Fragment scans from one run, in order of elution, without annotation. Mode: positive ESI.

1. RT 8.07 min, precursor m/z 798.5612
- 96.1014=103
- 106.0434=90
- 106.0650=86
- 108.0801=79
- 121.0890=116
- 122.0916=103
- 134.0938=180
- 136.0245=118
- 136.1103=999
- 137.1096=360
- 138.1044=81
- 174.7884=90
- 185.0795=92
- 351.7278=97
- 400.1060=81
- 439.1999=187
- 440.1984=118
- 451.7147=94
- 466.8051=77
- 487.7054=82
- 497.2592=81
- 512.2657=86
- 551.3090=105
- 551.3441=82
- 552.3306=88
- 561.3322=77
- 607.3720=114
- 608.3835=101
- 609.4016=79
- 661.4476=84
- 663.4506=75
- 664.3275=86
- 685.4501=105
- 795.5406=180
- 796.5490=122
- 797.0304=99

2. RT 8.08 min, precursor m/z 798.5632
- 50.9746=135
- 76.8770=114
- 106.0598=117
- 113.1519=122
- 121.0368=125
- 121.0861=112
- 122.0846=114
- 134.0962=276
- 136.0178=244
- 136.1118=999
- 137.1067=771
- 138.0954=117
- 138.1148=135
- 167.8564=117
- 173.0796=114
- 233.1824=120
- 261.1390=122
- 273.1159=112
- 322.1993=120
- 440.2088=141
- 466.3192=236
- 466.8177=220
- 467.3152=114
- 468.3073=170
- 495.2660=199
- 496.2811=114
- 498.2984=114
- 513.0185=128
- 524.9707=112
- 551.3250=194
- 563.3761=112
- 607.3751=239
- 607.4415=117
- 658.3902=138
- 756.3643=114
- 795.5423=146

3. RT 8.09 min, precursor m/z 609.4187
- 217.0707=610
- 218.9986=390
- 220.1075=915
- 235.1500=576
- 238.9068=610
- 242.9569=796
- 267.0028=457
- 283.2716=728
- 287.2608=661
- 301.0578=677
- 327.0909=491
- 349.8453=559
- 369.2000=542
- 370.2065=525
- 379.2412=423
- 388.8480=491
- 397.2488=762
- 411.1576=491
- 416.2341=677
- 417.2906=796
- 441.2138=915
- 441.2556=982
- 447.2925=677
- 456.9713=390
- 469.3286=728
- 523.3621=542
- 555.3830=847
- 560.3567=390
- 566.4368=576
- 567.3230=694
- 602.6973=390
- 606.3431=559
- 606.3892=999
- 606.4326=982
- 607.3384=644
- 607.3895=542

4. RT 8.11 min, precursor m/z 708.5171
- 147.1170=109
- 184.8925=109
- 252.8748=101
- 269.8623=97
- 283.2601=106
- 291.8801=99
- 296.8041=113
- 303.1781=111
- 327.0755=239
- 363.1758=121
- 369.7848=106
- 374.7194=101
- 383.1411=405
- 392.3208=101
- 439.1984=625
- 440.2036=147
- 489.9932=104
- 495.2648=999
- 496.2645=492
- 502.8310=99
- 551.3245=521
- 552.3287=215
- 553.3198=106
- 602.4181=104
- 606.6315=118
- 607.3885=478
- 607.6222=99
- 608.7386=118
- 647.4066=104
- 663.4364=123
- 664.4589=109
- 682.4448=99
- 688.4687=113
- 704.3465=123
- 706.4673=101
- 706.5055=140

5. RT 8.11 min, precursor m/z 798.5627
- 73.1026=90
- 74.9073=75
- 95.0351=73
- 102.0721=90
- 106.1416=87
- 107.0727=106
- 108.0841=94
- 120.0827=90
- 133.0726=82
- 134.0965=361
- 135.0978=89
- 136.0180=90
- 136.0861=75
- 136.1111=999
- 137.0467=84
- 137.1043=297
- 243.9411=85
- 256.0083=94
- 313.2200=75
- 383.1365=77
- 439.1952=124
- 466.3201=141
- 466.8114=121
- 467.2907=73
- 467.3251=85
- 495.2650=73
- 496.2738=94
- 552.3297=111
- 581.2592=75
- 607.3859=118
- 685.4417=136
- 718.3981=140
- 758.3187=77
- 779.6559=77
- 787.0203=73
- 796.5310=104

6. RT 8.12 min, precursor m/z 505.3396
- 98.0250=272
- 155.0641=227
- 186.0907=193
- 211.1236=255
- 235.1192=193
- 244.7873=193
- 259.8987=136
- 276.1335=165
- 281.1904=216
- 281.8148=210
- 286.2628=278
- 316.1682=227
- 318.7534=261
- 320.3046=210
- 321.1245=170
- 325.1136=176
- 336.2208=170
- 371.1678=227
- 371.2368=148
- 376.1579=193
- 377.1762=238
- 378.0827=250
- 388.6748=131
- 398.4114=267
- 415.2190=193
- 415.3042=170
- 419.0809=136
- 437.2463=250
- 502.3178=125
- 502.5587=153
- 503.3085=221
- 505.3398=999

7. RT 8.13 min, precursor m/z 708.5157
- 216.0921=105
- 306.3366=105
- 309.1858=101
- 327.0739=195
- 380.2347=191
- 383.1407=380
- 435.3174=113
- 439.1979=999
- 440.2040=336
- 441.2099=117
- 468.7936=113
- 495.2669=865
- 496.2749=768
- 519.3170=101
- 525.4491=101
- 533.3533=101
- 551.3242=344
- 552.3315=138
- 565.4561=94
- 568.3753=95
- 603.3859=99
- 607.3925=430
- 608.4026=136
- 609.3978=103
- 647.4316=139
- 659.8765=92
- 663.4493=122
- 663.4769=132
- 664.4557=117
- 669.4485=128
- 686.4770=103
- 687.4595=134
- 688.4829=172
- 705.4687=118
- 706.5064=118
- 706.9654=138

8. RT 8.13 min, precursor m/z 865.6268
- 115.0781=114
- 144.1403=90
- 157.0719=88
- 163.1247=106
- 196.0660=92
- 199.1227=172
- 200.1448=106
- 201.0730=122
- 201.1180=114
- 201.1513=92
- 202.0876=84
- 202.1181=96
- 202.1679=120
- 202.2169=98
- 203.0300=100
- 203.1457=170
- 204.1120=100
- 204.1386=106
- 205.1659=120
- 206.1045=130
- 206.1489=84
- 207.1481=110
- 321.6526=112
- 529.4075=96
- 531.4453=88
- 547.3067=86
- 587.6830=104
- 590.8719=92
- 655.3289=100
- 685.4397=138
- 696.4929=90
- 714.4614=92
- 817.5182=88
- 820.4915=84
- 843.5472=104
- 865.6226=999

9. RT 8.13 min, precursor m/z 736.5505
- 126.8361=506
- 132.9857=586
- 196.0995=706
- 216.9209=479
- 226.0526=506
- 307.1174=626
- 327.1301=652
- 382.3947=586
- 393.2676=520
- 414.2869=626
- 436.2690=520
- 437.2256=493
- 439.1978=586
- 440.1915=479
- 447.3004=506
- 461.4022=520
- 513.0134=693
- 545.0925=493
- 551.3218=879
- 607.4017=999
- 619.3948=773
- 647.4195=706
- 649.3962=573
- 653.7401=533
- 663.4498=652
- 663.5116=559
- 691.9132=599
- 692.4174=813
- 692.9360=813
- 693.4009=652
- 713.0629=506
- 720.3575=586
- 722.3568=520
- 725.5324=533
- 733.5371=479
- 734.5186=493

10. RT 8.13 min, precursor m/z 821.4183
- 135.1150=123
- 139.0743=112
- 145.0697=123
- 146.9086=102
- 156.1318=109
- 157.0832=112
- 158.0944=572
- 158.1878=105
- 160.1102=105
- 161.0388=109
- 161.1085=430
- 162.0942=107
- 162.1187=165
- 164.1063=118
- 164.1385=172
- 187.1266=125
- 231.0293=105
- 402.4741=109
- 476.7478=100
- 488.3109=118
- 504.5598=130
- 525.8552=112
- 605.3823=102
- 607.3814=107
- 628.7624=107
- 655.9455=142
- 670.5231=132
- 678.3643=107
- 684.9378=109
- 685.4324=999
- 686.4335=506
- 687.4268=137
- 703.4249=105
- 755.8271=121
- 798.1882=102
- 818.2416=102

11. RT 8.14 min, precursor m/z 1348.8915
- 238.9127=103
- 323.1643=60
- 360.9511=60
- 362.9012=42
- 403.7128=54
- 430.8895=62
- 446.7534=46
- 495.2813=73
- 503.5231=55
- 553.7606=55
- 555.4152=60
- 564.7085=78
- 579.5091=60
- 580.9138=57
- 605.8329=49
- 607.3623=65
- 654.2338=60
- 670.2036=55
- 676.2095=44
- 677.7631=47
- 682.3848=59
- 683.6050=70
- 685.3129=46
- 685.4292=999
- 686.4373=579
- 687.4399=232
- 688.4338=113
- 691.4227=62
- 692.4017=75
- 703.4068=60
- 718.6597=47
- 726.4495=55
- 803.6971=59
- 815.3741=51
- 1023.1562=51
- 1204.4462=62

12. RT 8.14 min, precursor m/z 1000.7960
- 147.1210=166
- 151.9619=155
- 269.8564=229
- 273.2045=199
- 295.1093=155
- 298.1430=151
- 301.1577=170
- 322.2419=147
- 334.1735=177
- 335.1998=162
- 336.1669=181
- 336.2611=181
- 337.1046=299
- 340.2437=177
- 341.2602=310
- 439.2054=321
- 494.3913=166
- 495.2611=715
- 496.2761=391
- 551.3188=332
- 552.3087=273
- 552.3676=177
- 582.3731=170
- 606.7886=166
- 607.3863=999
- 608.3801=439
- 610.4319=162
- 663.4450=656
- 663.5731=192
- 664.4513=542
- 665.4584=217
- 685.4212=273
- 685.4307=199
- 686.0582=162
- 968.0405=173
- 999.1065=203

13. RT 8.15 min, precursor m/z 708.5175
- 91.0555=105
- 147.1140=150
- 327.0742=111
- 369.1694=113
- 383.1369=371
- 384.1399=111
- 410.7542=109
- 439.2003=746
- 440.2039=384
- 441.2097=118
- 494.7461=113
- 495.2653=999
- 496.2636=519
- 507.2151=113
- 535.3876=105
- 551.3294=729
- 552.3288=281
- 553.3289=105
- 554.3209=116
- 596.4787=144
- 607.3879=345
- 608.4005=297
- 609.3943=159
- 647.4265=170
- 649.2703=118
- 650.0870=140
- 661.4573=107
- 663.4545=172
- 664.4559=161
- 669.4627=109
- 687.4873=129
- 705.4868=150
- 706.1341=118
- 706.4545=107
- 706.5078=131
- 706.9383=185

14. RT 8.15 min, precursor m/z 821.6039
- 49.9735=89
- 60.0130=104
- 68.9135=93
- 120.0698=113
- 142.9862=111
- 154.0993=85
- 157.0936=106
- 158.0953=312
- 159.0958=154
- 160.1011=85
- 161.1064=301
- 162.0962=91
- 162.1259=316
- 164.1425=149
- 201.0443=87
- 212.1635=82
- 227.1915=87
- 379.9199=82
- 420.7946=98
- 488.3304=97
- 496.2613=87
- 497.2993=98
- 582.3834=106
- 607.3839=119
- 650.9044=82
- 665.3593=113
- 685.4366=451
- 686.4353=247
- 687.1265=84
- 687.4200=87
- 782.3938=110
- 786.5190=93
- 798.5828=98
- 813.8981=82
- 817.8663=113
- 821.5925=999

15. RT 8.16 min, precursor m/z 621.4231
- 50.9590=420
- 135.1128=397
- 168.9412=556
- 218.7513=613
- 226.9605=500
- 242.9544=397
- 243.9632=386
- 298.7588=431
- 308.8048=488
- 309.3227=477
- 312.2982=534
- 333.1990=409
- 340.3507=420
- 347.9085=534
- 358.3810=681
- 365.2182=454
- 377.2207=443
- 384.1720=386
- 420.2109=465
- 438.2672=386
- 444.1075=397
- 448.2149=477
- 469.7600=397
- 477.5222=431
- 480.1180=488
- 487.3233=386
- 508.3049=409
- 508.3498=511
- 534.3519=511
- 579.4349=420
- 596.3864=443
- 618.4442=556
- 618.9796=602
- 619.3113=500
- 619.3770=999
- 619.4525=829

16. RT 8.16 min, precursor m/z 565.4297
- 130.9942=149
- 158.9611=107
- 200.1366=132
- 226.9498=156
- 254.1523=132
- 264.1324=156
- 265.9599=139
- 269.2484=128
- 278.1817=139
- 281.2008=92
- 281.2876=139
- 309.1512=117
- 310.1388=167
- 311.1702=117
- 369.1924=107
- 374.7430=103
- 429.1524=149
- 433.2607=110
- 436.7643=146
- 449.2184=135
- 479.3507=96
- 494.1132=96
- 496.2568=149
- 521.0108=103
- 522.3200=128
- 544.1828=135
- 547.4191=146
- 551.3192=124
- 558.9630=82
- 561.3231=132
- 561.3843=89
- 561.4787=128
- 562.8472=139
- 563.2437=164
- 563.3757=999
- 565.4315=473

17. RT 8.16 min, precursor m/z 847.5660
- 115.0740=197
- 147.0705=188
- 171.1057=211
- 182.1590=215
- 183.0167=184
- 183.0598=215
- 183.1540=229
- 184.1075=278
- 185.1075=999
- 186.0801=188
- 187.1228=220
- 188.1069=372
- 188.2421=193
- 189.1400=233
- 190.1273=193
- 190.1610=215
- 216.9153=224
- 226.9515=237
- 301.1442=188
- 396.8919=224
- 399.1751=193
- 452.2608=255
- 469.4279=184
- 481.0823=193
- 534.1403=184
- 659.3917=188
- 664.4509=184
- 665.2926=202
- 685.4311=591
- 686.4316=394
- 772.0232=220
- 777.5583=188
- 817.0241=188
- 843.5598=237
- 845.5434=309
- 845.8621=264

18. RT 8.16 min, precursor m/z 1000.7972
- 129.9777=177
- 129.9826=158
- 129.9896=185
- 239.1006=220
- 253.0081=162
- 256.2646=181
- 266.9931=185
- 269.8824=189
- 291.2281=174
- 310.8859=170
- 332.8177=216
- 336.2505=197
- 337.1067=498
- 338.1950=177
- 339.1870=166
- 339.2367=266
- 339.2939=197
- 341.2675=281
- 341.3943=174
- 342.2429=166
- 343.1691=162
- 359.2104=162
- 390.1639=185
- 439.2036=386
- 495.2607=663
- 496.2635=251
- 497.2708=259
- 551.3276=559
- 552.3266=417
- 559.0807=201
- 561.3702=193
- 607.3862=999
- 608.3838=340
- 663.4521=401
- 664.4496=293
- 944.1449=174

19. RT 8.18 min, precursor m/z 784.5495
- 101.9253=33
- 106.0640=44
- 107.0736=83
- 122.0959=999
- 122.1243=32
- 123.0948=179
- 124.0865=209
- 125.0932=40
- 439.2047=62
- 495.2629=151
- 496.2675=73
- 551.3277=114
- 607.3913=146
- 663.4534=43
- 686.4359=33

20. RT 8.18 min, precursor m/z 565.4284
- 107.9662=95
- 129.9914=79
- 150.0957=120
- 158.9615=128
- 166.0022=114
- 184.9014=103
- 184.9819=76
- 193.0787=109
- 197.0902=112
- 220.9112=122
- 245.2018=106
- 271.2505=191
- 314.3307=68
- 347.7894=152
- 367.7440=122
- 370.2138=90
- 413.2586=54
- 421.0922=68
- 429.2839=109
- 435.3009=90
- 440.9124=73
- 496.2386=52
- 503.9520=68
- 504.3140=122
- 507.2997=76
- 538.7957=139
- 547.7213=142
- 560.9217=106
- 561.9073=122
- 562.3514=76
- 562.8560=112
- 563.0119=52
- 563.3784=999
- 563.4559=117
- 563.8481=76

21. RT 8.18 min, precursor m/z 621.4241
- 107.9662=146
- 136.1140=160
- 161.0948=112
- 171.1003=129
- 184.8845=117
- 189.1304=103
- 190.9578=92
- 217.0763=106
- 239.1620=100
- 240.9691=143
- 242.9550=100
- 271.1391=109
- 285.7748=94
- 288.1281=100
- 293.2284=112
- 311.3033=103
- 322.2169=112
- 324.1599=135
- 363.1932=100
- 378.2144=129
- 409.1378=117
- 414.3193=115
- 445.2823=92
- 457.3411=92
- 476.2569=103
- 479.4940=92
- 554.2901=115
- 578.3120=140
- 606.3769=106
- 618.4122=106
- 618.4838=106
- 619.2909=97
- 619.3535=112
- 619.3855=140
- 619.4266=155
- 621.4179=999

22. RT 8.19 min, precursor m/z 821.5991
- 68.9201=141
- 139.8170=175
- 145.0618=203
- 150.0542=185
- 158.0943=615
- 158.9497=148
- 159.0997=333
- 161.1070=347
- 162.1260=340
- 163.1208=213
- 186.1152=155
- 226.9513=155
- 265.9759=155
- 271.2309=185
- 280.9069=161
- 322.2062=144
- 378.7411=209
- 380.2455=155
- 382.2119=161
- 429.2772=196
- 447.2963=151
- 466.2932=175
- 551.3652=185
- 555.3731=179
- 568.1998=151
- 649.7717=172
- 685.4303=999
- 686.4370=858
- 686.5172=233
- 687.4413=233
- 692.2971=148
- 703.4860=155
- 776.5416=196
- 794.5318=144
- 817.5353=148
- 821.5989=769

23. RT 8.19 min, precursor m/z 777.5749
- 47.0746=55
- 109.0755=68
- 110.0380=67
- 113.1095=53
- 116.1031=62
- 117.0896=56
- 120.0806=55
- 144.0686=76
- 158.9648=62
- 161.1151=75
- 219.1752=53
- 226.9423=55
- 258.1370=53
- 281.0447=98
- 327.0608=61
- 352.0822=69
- 352.2018=59
- 363.1667=57
- 399.9864=66
- 429.2179=53
- 435.9572=56
- 439.1866=58
- 444.3210=69
- 444.8162=66
- 470.2514=55
- 495.2658=243
- 496.2780=113
- 535.0739=53
- 551.3221=62
- 607.3806=80
- 681.4731=53
- 711.4641=70
- 731.1349=58
- 764.1399=62
- 774.4742=79
- 777.5668=999

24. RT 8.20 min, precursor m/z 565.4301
- 90.9717=145
- 132.0782=101
- 141.1639=165
- 155.0690=81
- 158.9684=145
- 169.0184=113
- 184.8869=78
- 201.1115=151
- 226.9529=151
- 227.1789=84
- 228.1640=116
- 255.0155=119
- 281.2916=93
- 289.1760=93
- 299.2365=142
- 321.1562=122
- 321.2169=96
- 331.2138=151
- 338.0807=139
- 345.3582=84
- 372.2265=87
- 396.3122=104
- 402.2580=110
- 519.2755=119
- 526.3248=133
- 535.1468=96
- 547.3526=87
- 555.5037=116
- 561.7084=84
- 562.3526=81
- 562.4000=81
- 563.3702=999
- 563.4977=98
- 563.7292=93
- 563.8491=145
- 565.4295=397

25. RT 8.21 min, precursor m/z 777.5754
- 61.0457=94
- 114.0930=188
- 116.0129=83
- 116.1060=85
- 175.1382=94
- 235.1250=92
- 255.2261=85
- 327.9907=85
- 363.1927=128
- 383.1249=152
- 392.2376=94
- 436.9380=90
- 439.1970=113
- 444.3036=81
- 445.3069=79
- 488.9799=122
- 495.2604=429
- 496.2663=190
- 497.2633=85
- 517.8251=90
- 526.3248=102
- 536.4322=85
- 551.3212=156
- 563.3748=98
- 608.4194=90
- 638.4106=87
- 663.4518=92
- 664.4810=81
- 671.4296=87
- 719.4594=87
- 739.5212=85
- 745.2805=87
- 774.8387=100
- 775.0106=83
- 775.5038=102
- 777.5646=999

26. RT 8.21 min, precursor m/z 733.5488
- 103.0415=97
- 175.1302=88
- 186.8923=85
- 189.1630=68
- 215.1391=72
- 226.9542=90
- 236.1577=70
- 355.3159=70
- 370.8263=68
- 385.3345=85
- 431.2568=79
- 439.2000=75
- 467.3161=70
- 470.2076=72
- 497.2981=83
- 525.8637=90
- 527.3298=107
- 535.2830=70
- 551.3084=99
- 551.3411=83
- 563.3748=79
- 608.5394=70
- 649.4208=101
- 663.4814=72
- 688.4442=96
- 689.5024=81
- 690.9718=103
- 691.4238=101
- 720.3833=68
- 720.6505=68
- 729.7192=72
- 730.4722=92
- 730.5744=94
- 730.8030=81
- 731.4946=72
- 733.5381=999

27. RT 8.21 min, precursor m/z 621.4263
- 101.0550=671
- 107.9661=618
- 114.0554=539
- 114.0915=513
- 155.9575=552
- 163.1423=723
- 197.9719=710
- 198.1279=539
- 211.1408=579
- 216.9206=921
- 217.0819=631
- 232.1042=552
- 243.1395=552
- 255.1617=552
- 255.2316=552
- 265.1484=736
- 276.0638=592
- 285.0145=618
- 311.2766=552
- 334.2162=789
- 338.3406=539
- 340.1626=579
- 366.9919=526
- 400.0137=710
- 489.3189=723
- 506.4342=592
- 530.6028=671
- 578.4022=605
- 579.3599=605
- 597.7223=697
- 613.3951=579
- 618.4167=881
- 618.4631=697
- 619.3947=999
- 619.4340=960
- 619.8981=684

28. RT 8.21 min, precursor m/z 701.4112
- 75.0468=304
- 150.0467=351
- 157.1180=320
- 167.0525=312
- 219.0953=351
- 223.0654=312
- 226.9447=741
- 253.8725=320
- 265.0059=351
- 268.9702=304
- 276.1234=336
- 281.0539=702
- 285.0118=328
- 297.0851=297
- 300.0703=835
- 321.3239=297
- 341.0168=671
- 341.0478=343
- 343.0135=304
- 355.0668=999
- 356.0679=757
- 357.0677=539
- 359.0233=328
- 361.3163=617
- 365.3694=320
- 375.9337=359
- 430.0961=328
- 472.9738=304
- 517.4176=414
- 517.5036=312
- 640.9427=445
- 666.0316=312
- 679.4305=414
- 698.9840=336
- 699.4743=531
- 701.4060=398

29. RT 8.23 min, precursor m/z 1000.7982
- 363.1756=38
- 383.1409=78
- 439.2017=290
- 440.2089=71
- 440.2553=36
- 441.2049=34
- 495.2639=999
- 496.2670=396
- 497.2696=132
- 551.3264=807
- 552.3281=372
- 553.3293=103
- 607.3893=863
- 608.3900=357
- 609.3937=77
- 663.4500=829
- 663.5519=32
- 664.4554=380
- 665.4570=63
- 666.4567=32

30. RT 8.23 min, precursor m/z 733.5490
- 175.1307=116
- 215.0988=98
- 233.1795=116
- 247.1101=114
- 249.1606=84
- 265.9470=100
- 369.2231=93
- 383.1313=84
- 387.1858=109
- 395.2244=137
- 395.3559=88
- 425.0721=102
- 438.3965=88
- 475.0378=119
- 495.2732=91
- 496.2659=102
- 506.3415=91
- 564.3736=102
- 565.4522=109
- 567.4180=86
- 607.4221=102
- 608.7719=100
- 633.5436=88
- 648.3174=107
- 649.8944=88
- 652.4186=109
- 679.4492=105
- 687.4467=123
- 689.4302=95
- 694.7930=105
- 699.4385=114
- 703.8355=119
- 705.4152=91
- 730.4700=168
- 730.8024=116
- 733.5456=999

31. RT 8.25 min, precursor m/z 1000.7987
- 341.1700=33
- 384.1354=37
- 439.1986=268
- 440.2039=85
- 441.1994=45
- 495.2632=999
- 495.7948=32
- 496.2659=298
- 497.2678=88
- 498.2735=36
- 551.3276=719
- 552.3310=198
- 553.3290=49
- 607.3902=554
- 608.3885=332
- 609.3986=60
- 663.4510=686
- 664.4532=206
- 665.4608=119

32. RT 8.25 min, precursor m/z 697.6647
- 75.0918=44
- 86.0514=47
- 100.8973=42
- 117.0919=44
- 121.0598=46
- 132.9928=49
- 149.0467=47
- 158.9664=63
- 184.8956=42
- 191.0296=42
- 209.9948=63
- 223.0600=98
- 226.9551=43
- 237.1504=50
- 238.2213=47
- 263.1888=42
- 281.0558=68
- 281.7218=45
- 285.0069=56
- 294.0814=45
- 311.2967=89
- 315.8715=44
- 320.0167=44
- 338.3488=42
- 346.2723=47
- 355.0694=100
- 358.9918=43
- 360.2359=47
- 360.3215=999
- 361.3259=318
- 380.7390=43
- 448.3077=44
- 525.8651=42
- 554.1549=49
- 643.3957=63
- 695.9071=43

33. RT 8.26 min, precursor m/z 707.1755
- 149.0467=103
- 175.1255=87
- 208.0283=91
- 209.0365=172
- 223.0556=105
- 227.0385=89
- 281.0593=117
- 305.0112=91
- 321.3105=89
- 329.9626=87
- 335.8748=99
- 338.3232=99
- 342.0088=170
- 351.1944=87
- 359.0219=101
- 359.0657=109
- 360.0273=85
- 372.2390=99
- 374.7238=91
- 428.2665=85
- 439.1964=87
- 448.1476=87
- 484.9361=91
- 551.3251=161
- 607.3891=153
- 609.3858=97
- 664.4293=103
- 686.4138=109
- 687.5197=101
- 693.4244=121
- 699.7964=97
- 703.0383=87
- 704.9341=89
- 705.3622=87
- 705.4880=216
- 707.1700=999

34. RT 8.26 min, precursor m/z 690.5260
- 129.9916=126
- 141.0100=129
- 158.9574=156
- 162.9140=129
- 184.0521=163
- 184.8766=132
- 204.0981=119
- 235.1196=119
- 258.1117=122
- 264.9904=132
- 269.2452=126
- 276.0976=126
- 278.2814=139
- 346.1326=132
- 347.1628=129
- 351.7280=163
- 352.0386=245
- 352.3404=360
- 352.8076=139
- 353.0320=126
- 354.8893=139
- 376.2473=136
- 464.9281=170
- 539.0321=139
- 590.7372=126
- 602.5657=200
- 621.3638=139
- 646.4233=143
- 664.0817=122
- 674.0953=139
- 686.4653=187
- 687.2431=146
- 687.4390=999
- 688.1147=180
- 688.4335=394
- 690.5226=659

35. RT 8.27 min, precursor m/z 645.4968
- 127.0782=59
- 185.8870=68
- 197.9516=52
- 202.9703=49
- 205.0570=57
- 232.9875=46
- 240.1755=49
- 240.9563=84
- 241.9555=48
- 242.9658=59
- 309.2801=63
- 310.1991=61
- 338.3371=49
- 376.8722=50
- 379.2444=52
- 394.1717=52
- 422.9563=53
- 436.2728=49
- 437.1754=76
- 447.2748=53
- 487.9288=49
- 492.7063=65
- 563.2523=57
- 572.6440=59
- 577.9382=48
- 580.9134=55
- 599.5244=46
- 603.4095=66
- 605.3546=57
- 605.4346=54
- 607.3482=53
- 634.6448=52
- 642.9147=61
- 643.4017=114
- 643.5627=52
- 645.4879=999

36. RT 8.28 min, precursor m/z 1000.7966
- 107.9662=175
- 158.9671=192
- 226.9511=216
- 241.8981=175
- 252.8557=171
- 267.0001=188
- 297.1263=184
- 320.8604=163
- 339.1760=200
- 344.1979=204
- 347.0359=184
- 418.2499=167
- 418.8159=179
- 429.1032=163
- 431.0710=212
- 439.2032=461
- 441.2178=212
- 481.3040=249
- 495.2617=999
- 496.2580=298
- 519.2621=196
- 531.3047=175
- 544.9806=175
- 551.3230=701
- 552.3213=408
- 553.3060=179
- 607.3890=987
- 608.3888=628
- 609.3789=184
- 639.3819=179
- 663.4610=824
- 664.4461=449
- 727.4793=159
- 824.5437=216
- 917.0519=188
- 963.1475=159

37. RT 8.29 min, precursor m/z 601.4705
- 67.9798=686
- 111.1222=481
- 116.9927=445
- 129.9835=626
- 136.0861=529
- 156.0746=638
- 159.1129=433
- 184.8841=529
- 200.8691=710
- 238.1350=457
- 240.9629=999
- 244.8497=481
- 252.1475=469
- 256.0116=662
- 291.8394=578
- 328.1443=493
- 329.2467=602
- 331.3991=481
- 333.1878=493
- 356.2099=493
- 385.1475=481
- 430.3155=529
- 446.6777=674
- 492.7730=590
- 499.3471=469
- 500.4641=517
- 513.5682=433
- 545.3622=541
- 561.3319=457
- 562.3368=493
- 576.8674=493
- 592.4454=493
- 598.8672=457
- 599.3446=469
- 599.4479=890
- 599.8632=602

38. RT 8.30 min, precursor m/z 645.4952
- 111.0823=118
- 129.9919=124
- 168.9255=118
- 170.0190=185
- 175.0989=143
- 196.0856=143
- 203.0840=121
- 214.2383=185
- 220.9556=134
- 240.9545=134
- 242.9542=175
- 253.1345=118
- 258.2553=194
- 273.1749=121
- 312.2944=115
- 364.4195=169
- 409.1378=156
- 414.9597=127
- 423.1573=115
- 436.1069=118
- 444.7196=121
- 526.1201=127
- 529.2932=169
- 537.2307=118
- 565.4704=134
- 571.0976=121
- 579.3607=140
- 598.3900=175
- 604.1929=118
- 605.3673=226
- 606.3426=127
- 606.3746=137
- 642.4208=121
- 643.7369=188
- 643.9125=181
- 645.4895=999

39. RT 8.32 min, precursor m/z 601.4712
- 109.1016=138
- 115.1166=148
- 116.0239=126
- 136.9700=151
- 151.1437=138
- 158.9523=145
- 160.1062=108
- 177.1117=117
- 186.8819=123
- 215.1541=151
- 217.0794=101
- 226.9521=160
- 232.8847=117
- 240.9754=126
- 270.2715=141
- 285.8187=108
- 287.1562=101
- 288.8214=135
- 314.9770=132
- 317.2383=114
- 333.1844=114
- 344.7896=126
- 385.1751=151
- 388.1692=126
- 411.2221=101
- 484.8701=101
- 501.2885=101
- 507.2911=105
- 517.2874=135
- 552.6837=108
- 553.3022=132
- 592.4749=188
- 599.3792=154
- 599.4523=224
- 599.8909=117
- 601.4669=999

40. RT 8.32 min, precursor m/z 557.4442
- 119.0882=78
- 149.0199=92
- 158.9724=74
- 167.0116=61
- 168.0860=74
- 175.1359=61
- 184.8843=76
- 198.1059=63
- 237.1503=113
- 243.0500=74
- 247.1443=90
- 255.1368=86
- 269.1503=98
- 283.0829=70
- 299.8640=72
- 318.7893=65
- 322.2815=102
- 334.7010=74
- 387.0524=70
- 396.7133=57
- 424.2474=78
- 424.6534=92
- 484.1516=104
- 486.2385=61
- 505.3116=82
- 513.3965=100
- 518.3336=80
- 520.4792=63
- 523.9678=98
- 546.2646=68
- 553.0635=90
- 554.3669=119
- 554.8564=158
- 555.4532=115
- 555.9177=57
- 557.4364=999

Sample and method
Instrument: maXis
Preparation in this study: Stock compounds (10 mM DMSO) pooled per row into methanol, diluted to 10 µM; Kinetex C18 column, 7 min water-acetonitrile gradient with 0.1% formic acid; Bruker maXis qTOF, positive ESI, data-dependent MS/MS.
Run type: standard
Extract: methanol
Dose: 10 µM
Title: NIH Pharmacologically Active Library
Repository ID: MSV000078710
